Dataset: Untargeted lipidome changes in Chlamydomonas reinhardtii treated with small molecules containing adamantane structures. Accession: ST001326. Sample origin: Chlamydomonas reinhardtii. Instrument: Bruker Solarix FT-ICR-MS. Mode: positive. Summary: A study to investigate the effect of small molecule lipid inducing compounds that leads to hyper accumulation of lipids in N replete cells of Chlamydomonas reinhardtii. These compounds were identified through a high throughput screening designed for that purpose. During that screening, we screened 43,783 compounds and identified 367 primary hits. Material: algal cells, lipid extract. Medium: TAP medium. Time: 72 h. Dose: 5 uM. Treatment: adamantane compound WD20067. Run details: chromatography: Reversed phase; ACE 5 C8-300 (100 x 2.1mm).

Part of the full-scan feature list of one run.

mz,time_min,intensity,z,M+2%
871.974,24.81,1.1e7,-,-
870.911,24.82,2.7e7,1,8
290.518,24.82,2.2e7,3,-
1741.138,24.82,1.5e7,3,-
870.982,24.82,1.5e7,-,-
436.296,24.82,1.2e7,-,-
290.530,24.83,4.4e7,-,-
435.813,24.83,2.7e7,2,-
872.478,24.84,3.3e8,1,5
871.556,24.84,2.9e8,1,20
1742.057,24.84,1.7e8,1,88
435.770,24.84,1.4e8,-,-
871.344,24.84,8.2e7,1,17
436.267,24.84,6.2e7,1,-
435.806,24.84,3.3e7,-,-
1742.274,24.84,1.3e7,-,-
217.902,24.84,1.3e7,-,-
290.509,24.84,1.2e7,-,-
290.546,24.84,1.2e7,-,-
290.858,24.84,1.1e7,-,-
218.140,24.84,1.1e7,-,-
217.894,24.84,9.5e6,-,-
871.431,24.85,9.7e7,-,-
871.055,24.85,1.3e7,1,-
436.231,24.85,9.5e6,2,-
436.766,24.86,1.4e7,-,-
871.218,24.86,1.3e7,-,-
436.749,24.88,1.8e7,-,-
1741.902,24.90,7.1e7,-,-
872.407,24.92,6.7e7,1,7
435.729,24.95,1.1e7,-,-
217.890,24.96,1.6e7,-,-
1743.925,24.97,4.0e7,1,-
435.827,24.97,1.6e7,-,-
871.547,24.99,1.9e8,-,-
636.544,25.00,1.2e7,1,11
290.536,25.01,1.1e7,-,-
290.531,25.02,1.0e7,-,-
871.404,25.03,8.4e7,-,-
706.547,25.05,4.5e7,1,11
759.581,25.05,3.0e7,1,6
435.809,25.05,1.2e7,-,-
577.509,25.06,1.1e7,1,9
612.545,25.07,1.7e7,-,-
706.519,25.10,2.3e7,1,13
1094.714,25.10,1.0e7,1,31
706.450,25.11,1.1e7,1,-
732.536,25.14,6.9e7,1,-
1207.031,25.14,2.2e7,1,32
790.588,25.14,1.3e7,-,-
759.558,25.19,7.5e7,1,6
871.527,25.20,5.2e7,-,-
1336.999,25.22,2.0e7,1,39
252.858,25.23,1.5e7,-,-
706.494,25.24,2.4e7,1,13
371.254,25.26,1.4e7,2,-
371.240,25.27,2.2e7,2,-
2226.381,25.27,1.0e7,-,-
744.471,25.27,9.7e6,1,-
759.585,25.29,7.0e7,-,-
742.526,25.29,5.6e7,1,11
759.468,25.29,4.3e7,-,-
742.414,25.29,3.6e7,1,11
706.524,25.29,1.3e7,-,-
1484.005,25.30,9.3e7,1,39
1483.574,25.30,1.8e7,1,44
379.244,25.30,1.5e7,-,-
817.607,25.31,1.1e7,-,-
758.528,25.32,1.5e9,-,-
742.467,25.32,1.0e8,1,-
379.311,25.32,6.5e7,-,-
252.877,25.32,2.9e7,-,-
742.363,25.32,2.5e7,1,11
379.254,25.32,2.1e7,-,-
760.587,25.32,1.9e7,-,-
189.655,25.32,1.7e7,-,-
371.261,25.32,1.5e7,2,-
1483.768,25.32,1.4e7,1,48
758.300,25.32,1.2e7,-,-
816.559,25.33,1.7e7,1,16
760.470,25.33,1.3e7,1,-
758.579,25.34,2.8e8,-,-
189.651,25.34,2.0e7,-,-
189.642,25.34,1.3e7,-,-
759.524,25.35,2.7e8,1,4
379.283,25.35,2.0e8,1,-
758.416,25.35,1.7e8,1,-
742.501,25.35,1.2e8,1,-
379.268,25.35,9.9e7,2,-
379.301,25.35,6.9e7,1,-
252.865,25.35,5.7e7,-,-
252.873,25.35,4.8e7,-,-
379.783,25.35,4.3e7,1,-
252.859,25.35,3.3e7,3,-
189.646,25.35,2.5e7,-,-
252.853,25.35,2.3e7,-,-
252.847,25.35,2.0e7,-,-
379.806,25.36,1.1e7,-,-
1516.114,25.37,1.7e7,1,48
1445.991,25.37,1.1e7,1,44
760.414,25.38,1.4e7,1,-
379.754,25.41,9.4e6,2,-
1490.094,25.42,1.8e7,1,-
816.604,25.43,2.0e7,-,-
760.559,25.44,2.9e7,1,-
379.320,25.44,2.6e7,-,-
252.884,25.45,1.0e7,-,-
758.338,25.46,2.3e7,-,-
366.311,25.46,2.2e7,-,-
1492.076,25.46,1.2e7,1,-
758.682,25.47,1.4e7,-,-
1491.020,25.51,1.8e7,-,-
733.373,25.51,1.3e7,-,-
732.299,25.51,1.3e7,-,-
1464.068,25.52,2.0e7,1,54
732.652,25.53,1.8e7,-,-
790.548,25.53,1.5e7,-,-
790.584,25.55,2.8e7,-,-
183.142,25.55,2.6e7,-,-
366.796,25.55,9.9e6,-,-
758.666,25.56,1.1e7,-,-
183.154,25.56,1.1e7,-,-
732.516,25.57,2.0e9,1,2
732.565,25.57,2.7e8,-,-
366.276,25.57,2.6e8,1,-
366.262,25.57,1.2e8,-,-
366.303,25.57,7.8e7,-,-
244.193,25.57,7.2e7,-,-
244.200,25.57,6.5e7,-,-
244.187,25.57,3.8e7,3,-
244.205,25.57,3.0e7,-,-
244.182,25.57,2.5e7,-,-
183.148,25.57,2.0e7,-,-
183.152,25.57,1.4e7,-,-
366.292,25.58,8.4e7,-,-
366.776,25.58,3.6e7,1,-
183.142,25.58,2.7e7,-,-
244.176,25.58,2.1e7,-,-
183.146,25.58,2.0e7,-,-
183.139,25.58,1.4e7,-,-
733.647,25.58,9.5e6,-,-
860.627,25.60,1.6e7,1,-
366.762,25.62,3.5e7,-,-
759.584,25.63,2.5e7,-,-
860.578,25.63,1.2e7,1,-
733.569,25.64,6.4e7,1,6
366.309,25.65,2.1e7,-,-
366.242,25.66,1.1e7,-,-
732.537,25.67,3.3e8,-,-
732.459,25.67,8.3e7,1,-
790.589,25.72,2.3e7,1,-
872.541,25.74,9.6e6,1,-
862.651,25.83,9.6e6,1,-
862.584,25.84,1.1e7,1,-
733.511,25.89,3.7e7,-,-
366.273,25.89,1.2e7,-,-
732.413,25.89,9.4e6,1,-
862.634,25.91,1.0e7,1,-
720.539,25.95,1.1e7,1,16
708.514,25.99,9.7e6,-,-
708.540,26.05,1.4e7,1,-
708.465,26.14,1.0e7,1,13
367.287,26.17,1.9e7,1,-
732.502,26.18,1.1e7,1,-
734.474,26.21,5.5e7,-,-
708.564,26.23,1.7e7,1,12
760.480,26.26,5.4e7,1,-
736.587,26.27,1.2e7,1,-
708.511,26.28,2.2e7,1,12
812.566,26.28,1.4e7,1,18
864.664,26.28,1.2e7,1,-
838.597,26.28,9.5e6,1,-
761.600,26.29,3.6e7,1,6
812.614,26.29,2.3e7,1,19
818.623,26.29,1.6e7,1,-
838.650,26.29,1.4e7,-,-
380.276,26.30,4.7e7,2,-
183.645,26.33,1.9e7,-,-
380.790,26.33,1.7e7,-,-
183.643,26.33,1.2e7,-,-
761.539,26.34,1.3e8,1,4
708.539,26.34,1.8e7,-,-
183.651,26.34,1.6e7,-,-
367.285,26.35,2.8e8,-,-
367.270,26.35,1.2e8,-,-
367.313,26.35,8.0e7,-,-
244.872,26.35,6.5e7,-,-
244.860,26.35,4.4e7,-,-
244.854,26.35,2.3e7,-,-
183.654,26.35,2.1e7,-,-
792.564,26.35,1.5e7,-,-
183.658,26.35,1.1e7,-,-
762.580,26.36,2.7e7,1,5
253.531,26.36,1.7e7,-,-
380.261,26.36,1.3e7,1,-
734.298,26.36,9.5e6,-,-
760.597,26.37,1.3e8,-,-
760.423,26.37,8.9e7,1,-
253.540,26.37,1.8e7,-,-
734.696,26.38,1.3e7,-,-
